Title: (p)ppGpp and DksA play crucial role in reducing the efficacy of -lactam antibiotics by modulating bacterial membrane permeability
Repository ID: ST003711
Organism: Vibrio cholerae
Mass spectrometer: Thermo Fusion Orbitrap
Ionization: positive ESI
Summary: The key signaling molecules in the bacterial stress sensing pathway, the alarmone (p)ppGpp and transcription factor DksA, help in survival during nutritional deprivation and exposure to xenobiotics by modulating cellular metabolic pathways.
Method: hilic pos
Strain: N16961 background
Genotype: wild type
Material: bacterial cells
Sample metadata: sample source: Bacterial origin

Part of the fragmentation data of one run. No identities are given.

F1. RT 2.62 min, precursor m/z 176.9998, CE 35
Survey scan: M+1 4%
59.093	26
61.403	29
95.940	29
101.198	26
105.695	30
135.324	31
136.062	100
173.547	60

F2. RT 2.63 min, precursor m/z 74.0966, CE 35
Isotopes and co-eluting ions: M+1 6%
50.884	2
64.345	2
68.286	2
69.563	2
70.344	2
71.619	2
74.097	100

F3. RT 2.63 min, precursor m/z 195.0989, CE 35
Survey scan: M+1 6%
59.061	100
173.547	3

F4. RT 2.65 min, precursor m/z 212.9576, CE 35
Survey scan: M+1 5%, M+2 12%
77.941	90
82.090	66
139.977	68
212.958	100

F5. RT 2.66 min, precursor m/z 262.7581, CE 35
59.049	9
107.037	6
112.896	100
113.026	7
114.893	48
115.058	7
148.960	5

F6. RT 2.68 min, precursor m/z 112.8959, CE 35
64.724	15
68.613	15
69.543	17
70.412	17
112.896	100

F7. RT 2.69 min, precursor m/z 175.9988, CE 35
56.605	81
59.831	82
62.459	83
62.668	78
65.013	82
66.669	81
70.468	79
82.126	82
89.938	84
96.162	83
113.364	100
124.457	90
166.855	90

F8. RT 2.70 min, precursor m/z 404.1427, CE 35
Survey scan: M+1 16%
136.062	100
268.105	36

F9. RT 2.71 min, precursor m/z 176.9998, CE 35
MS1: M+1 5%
51.255	54
52.886	58
66.608	48
72.600	65
82.586	57
103.082	60
103.164	52
116.434	72
173.547	100

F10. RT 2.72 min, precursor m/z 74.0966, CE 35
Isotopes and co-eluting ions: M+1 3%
53.663	2
67.963	2
74.097	100

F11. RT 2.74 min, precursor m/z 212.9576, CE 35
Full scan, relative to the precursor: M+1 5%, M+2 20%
65.084	77
71.028	77
77.969	83
100.137	77
140.846	100
155.116	82

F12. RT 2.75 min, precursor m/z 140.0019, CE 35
56.416	53
60.730	50
68.245	51
69.034	100
95.409	56
97.828	56
101.907	57
103.322	59
106.752	54
119.667	53
138.346	57

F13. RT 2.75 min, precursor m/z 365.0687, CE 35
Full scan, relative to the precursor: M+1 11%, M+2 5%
51.031	23
105.067	23
110.955	28
112.896	100
114.893	52
122.124	24
247.177	23
349.768	23
365.070	58

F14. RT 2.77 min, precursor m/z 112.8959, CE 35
54.893	13
70.066	18
96.958	13
112.896	100

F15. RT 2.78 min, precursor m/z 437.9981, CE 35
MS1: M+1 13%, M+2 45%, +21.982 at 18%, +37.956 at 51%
112.896	100
113.972	7
114.893	13
164.803	6
164.811	7
231.810	8
364.067	35
384.682	7
402.023	17

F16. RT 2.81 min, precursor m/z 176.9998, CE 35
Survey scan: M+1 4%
55.990	86
56.266	88
57.446	86
59.860	96
77.629	97
83.465	82
84.562	90
84.852	89
89.776	86
102.041	82
114.517	98
136.062	100

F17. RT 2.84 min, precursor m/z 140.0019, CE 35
55.848	55
65.486	59
66.174	63
69.034	100
84.439	78
107.934	59
114.279	69
126.160	62

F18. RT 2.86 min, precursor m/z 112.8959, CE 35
74.905	14
88.024	14
96.021	16
112.896	100

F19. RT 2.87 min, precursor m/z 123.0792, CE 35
80.050	100
82.053	40
96.045	21

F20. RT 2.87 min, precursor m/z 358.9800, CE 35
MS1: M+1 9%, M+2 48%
59.990	11
88.022	58
91.884	9
112.896	16
116.053	100
129.049	9
130.151	9
136.062	11
141.890	9
144.938	9
178.072	9
229.974	12
269.836	9
358.981	61

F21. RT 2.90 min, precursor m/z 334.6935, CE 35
59.061	100
60.064	3
112.896	23

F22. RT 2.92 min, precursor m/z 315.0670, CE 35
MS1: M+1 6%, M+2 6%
112.896	12
118.903	12
138.066	12
211.247	11
221.059	12
244.949	12
315.068	100

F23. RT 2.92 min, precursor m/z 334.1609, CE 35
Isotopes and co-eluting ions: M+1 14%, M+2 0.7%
59.061	100
112.896	16

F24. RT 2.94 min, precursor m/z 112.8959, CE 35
52.364	17
64.637	14
65.241	14
87.828	14
89.378	15
112.896	100

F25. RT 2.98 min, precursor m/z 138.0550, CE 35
56.013	56
69.034	25
96.045	100
97.040	21
138.055	66

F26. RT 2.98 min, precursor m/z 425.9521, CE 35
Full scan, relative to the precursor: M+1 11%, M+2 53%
112.896	14
114.892	7
138.069	7
324.656	9
352.021	100
366.653	7
369.402	10
382.103	8
413.385	7

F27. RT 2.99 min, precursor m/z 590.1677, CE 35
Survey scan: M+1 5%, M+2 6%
112.896	45
240.850	24
314.065	100
315.068	92
330.035	25
354.115	28
483.994	24

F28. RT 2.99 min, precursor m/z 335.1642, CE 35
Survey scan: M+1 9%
59.061	69
60.058	6
60.064	9
112.896	100
120.988	5
120.993	5
133.149	6
149.968	6
149.978	7
149.996	7
156.867	5
229.036	8
261.856	5
297.081	6
302.834	5

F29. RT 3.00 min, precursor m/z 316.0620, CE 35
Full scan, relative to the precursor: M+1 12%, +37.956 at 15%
64.899	48
79.022	43
100.024	47
104.989	43
208.770	47
284.160	57
316.064	100

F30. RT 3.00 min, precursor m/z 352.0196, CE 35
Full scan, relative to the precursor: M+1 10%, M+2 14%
92.988	9
96.099	9
135.044	10
352.021	100

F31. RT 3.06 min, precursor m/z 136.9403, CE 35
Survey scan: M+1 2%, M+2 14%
79.055	35
81.070	100
95.086	49
97.903	30
106.938	31
110.035	56
113.914	30
119.036	98

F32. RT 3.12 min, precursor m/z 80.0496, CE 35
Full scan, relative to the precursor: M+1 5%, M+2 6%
53.039	7
80.050	100

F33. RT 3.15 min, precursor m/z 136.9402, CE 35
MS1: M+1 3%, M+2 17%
58.896	53
63.903	46
65.039	48
65.053	55
81.070	88
82.897	48
119.036	100

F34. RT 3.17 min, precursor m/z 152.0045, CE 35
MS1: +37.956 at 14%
66.952	91
70.237	91
72.079	100
86.770	89

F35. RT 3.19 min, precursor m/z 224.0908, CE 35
95.024	3
96.028	2
112.051	100
112.896	2
113.048	16
113.054	67

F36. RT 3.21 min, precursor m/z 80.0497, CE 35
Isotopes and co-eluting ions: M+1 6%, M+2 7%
53.039	7
80.050	100

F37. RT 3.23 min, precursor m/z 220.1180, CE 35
76.959	89
107.129	97
178.155	83
178.860	74
184.072	90
196.177	94
204.818	100

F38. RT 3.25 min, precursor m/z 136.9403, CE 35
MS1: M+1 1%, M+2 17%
81.070	100
81.940	27
95.086	53
100.079	35
110.035	41
119.035	86
133.133	29

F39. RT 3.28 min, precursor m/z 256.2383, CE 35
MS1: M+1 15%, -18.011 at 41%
158.160	22
168.949	24
174.849	21
256.239	100

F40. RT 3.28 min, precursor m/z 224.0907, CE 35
95.024	2
112.051	100
112.896	3
113.048	14
113.054	64

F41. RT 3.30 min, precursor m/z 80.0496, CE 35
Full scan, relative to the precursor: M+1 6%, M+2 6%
53.039	8
80.050	100

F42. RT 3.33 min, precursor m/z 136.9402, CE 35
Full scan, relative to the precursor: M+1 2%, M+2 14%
55.029	27
81.070	58
94.040	51
95.086	26
95.971	25
110.035	31
119.035	100

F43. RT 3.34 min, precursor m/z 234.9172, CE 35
57.034	59
59.049	49
101.060	100
103.135	27
133.162	28
136.940	90
149.983	31
150.005	30

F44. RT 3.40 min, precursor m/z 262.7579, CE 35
59.049	12
65.019	4
76.878	5
112.896	100
114.004	5
114.894	51
115.154	5
149.978	6
149.996	5
157.933	5
169.024	5

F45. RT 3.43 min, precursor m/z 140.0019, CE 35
53.999	40
69.034	100
90.956	43

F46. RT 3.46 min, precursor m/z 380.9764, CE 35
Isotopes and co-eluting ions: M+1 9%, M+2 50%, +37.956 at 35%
70.970	3
72.916	3
88.004	3
88.007	4
112.051	5
112.896	100
114.893	6
137.046	9
162.128	4
167.860	4
180.905	3
190.123	4
202.914	4
297.242	3
345.001	4

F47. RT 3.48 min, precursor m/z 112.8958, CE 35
70.065	13
79.930	12
84.081	13
92.920	13
95.024	17
112.896	100

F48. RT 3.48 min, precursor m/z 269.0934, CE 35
137.047	100

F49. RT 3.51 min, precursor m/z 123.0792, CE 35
80.050	100
82.053	46
96.045	27
108.069	17

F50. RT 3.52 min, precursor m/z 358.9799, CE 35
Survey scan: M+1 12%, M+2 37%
59.991	19
60.018	9
70.058	8
88.022	52
89.060	9
112.896	10
116.053	100
142.189	8
149.983	9
150.006	8
219.961	8
223.231	9
229.974	23
282.725	10
294.790	8
358.981	54

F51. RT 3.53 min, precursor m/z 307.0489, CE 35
74.064	3
112.896	5
149.024	4
175.002	95
199.015	3
209.760	3
210.937	3
284.184	3
307.045	100

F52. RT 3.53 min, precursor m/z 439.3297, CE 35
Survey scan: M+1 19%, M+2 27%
58.917	9
74.043	9
85.047	8
102.092	12
112.896	37
114.894	18
129.120	8
145.852	10
202.181	100
218.252	10
264.756	9
307.045	22
336.145	8
343.739	10
423.025	9

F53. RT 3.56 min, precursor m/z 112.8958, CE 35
70.966	13
84.081	14
103.936	13
112.896	100

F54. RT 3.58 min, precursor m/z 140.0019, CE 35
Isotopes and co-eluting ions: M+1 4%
52.900	47
69.034	100
98.040	50
123.981	55
137.939	49

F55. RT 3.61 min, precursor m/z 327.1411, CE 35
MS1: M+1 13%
59.061	100
98.984	5
101.074	4
137.046	4
153.061	4
169.096	4
270.283	4
287.094	4

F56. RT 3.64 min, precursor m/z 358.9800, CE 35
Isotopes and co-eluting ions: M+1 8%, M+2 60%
50.066	8
54.954	6
59.914	6
59.990	11
88.022	40
112.896	10
116.053	100
149.993	12
156.959	7
177.076	7
229.974	15
242.184	7
247.996	9
321.875	6
358.981	53

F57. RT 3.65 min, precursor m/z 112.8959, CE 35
70.065	12
85.022	13
112.896	100

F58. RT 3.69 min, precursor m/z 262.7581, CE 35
59.049	12
60.053	5
64.010	5
70.091	5
82.891	5
111.930	5
112.896	100
114.894	54
168.847	5

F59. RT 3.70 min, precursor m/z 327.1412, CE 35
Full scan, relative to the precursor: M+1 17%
51.916	8
59.061	100
63.059	8
91.030	8

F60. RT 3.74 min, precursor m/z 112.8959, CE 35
62.561	18
70.631	18
78.325	17
81.326	19
83.130	20
88.587	17
90.639	17
112.896	100

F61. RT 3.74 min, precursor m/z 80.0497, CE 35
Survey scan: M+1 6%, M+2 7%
53.039	8
80.050	100

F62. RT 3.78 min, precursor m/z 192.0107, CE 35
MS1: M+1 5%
54.965	91
88.899	82
91.055	94
149.131	100

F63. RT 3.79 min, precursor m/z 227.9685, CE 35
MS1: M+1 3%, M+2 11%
52.915	84
56.897	63
84.081	71
118.072	69
142.023	69
149.993	100
150.004	86
